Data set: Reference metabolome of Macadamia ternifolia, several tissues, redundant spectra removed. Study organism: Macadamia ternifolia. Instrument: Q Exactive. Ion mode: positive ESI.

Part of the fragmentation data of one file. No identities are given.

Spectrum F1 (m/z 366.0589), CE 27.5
> 85.0290 4.30;
> 98.9760 10.00;
> 116.9863 11.50;
> 134.9967 6.20;
> 148.0395 4.30;
> 177.0072 5.80;
> 185.9853 4.50;
> 194.0121 5.10;
> 203.9967 7.80;
> 222.0075 100.00;
> 240.0182 82.62;
> 245.0238 5.10;
> 246.0069 9.90;
> 264.0179 64.21;
> 282.0290 12.90;
> 287.0342 8.90;
> 306.0283 5.80

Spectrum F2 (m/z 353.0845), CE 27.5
> 69.0343 3.20;
> 85.0292 5.40;
> 97.0294 3.00;
> 127.0395 3.90;
> 143.0189 2.40;
> 145.0496 3.20;
> 161.0301 3.50;
> 183.0508 4.20;
> 192.0560 2.70;
> 203.0396 2.20;
> 209.8970 2.00;
> 217.1950 2.20;
> 245.0512 4.30;
> 263.0622 3.10;
> 353.0847 100.00

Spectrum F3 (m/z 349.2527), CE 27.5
> 67.0550 43.19;
> 69.0707 19.20;
> 79.0550 32.20;
> 81.0705 55.91;
> 91.0548 57.18;
> 93.0704 74.02;
> 95.0497 41.70;
> 95.0861 51.51;
> 97.0652 15.00;
> 105.0703 100.00;
> 107.0859 56.49;
> 109.1015 48.29;
> 117.0702 16.20;
> 119.0858 89.01;
> 121.1015 83.98;
> 123.1169 16.00;
> 131.0857 54.49;
> 133.1014 49.29;
> 135.0805 15.20;
> 135.1169 15.80;
> 142.0775 20.50;
> 143.0855 43.31;
> 145.1012 64.99;
> 147.1171 20.30;
> 155.0856 15.41;
> 157.1014 43.09;
> 159.1168 27.81;
> 161.0964 18.10;
> 169.1013 17.80;
> 171.1169 17.70;
> 173.1325 23.71;
> 183.1176 18.90;
> 185.1326 18.30;
> 187.1486 20.10;
> 209.1330 27.91;
> 349.2501 68.60

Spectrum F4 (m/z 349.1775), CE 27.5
> 55.0552 12.70;
> 56.9656 27.10;
> 67.0550 31.91;
> 69.0707 21.70;
> 79.0549 22.09;
> 81.0704 31.59;
> 83.0861 19.49;
> 83.1115 8.80;
> 91.0552 22.30;
> 93.0705 31.59;
> 95.0496 14.10;
> 95.0861 22.09;
> 105.0704 30.30;
> 107.0858 28.49;
> 109.0652 9.60;
> 119.0863 23.50;
> 121.1018 12.20;
> 123.0806 33.20;
> 125.0965 33.20;
> 131.0857 12.70;
> 133.1016 17.70;
> 145.1005 19.40;
> 147.0802 10.80;
> 149.0959 12.10;
> 163.1121 9.90;
> 179.1428 33.69;
> 229.2505 11.70;
> 245.1053 16.70;
> 273.8553 10.00;
> 275.2013 28.30;
> 349.1757 100.00
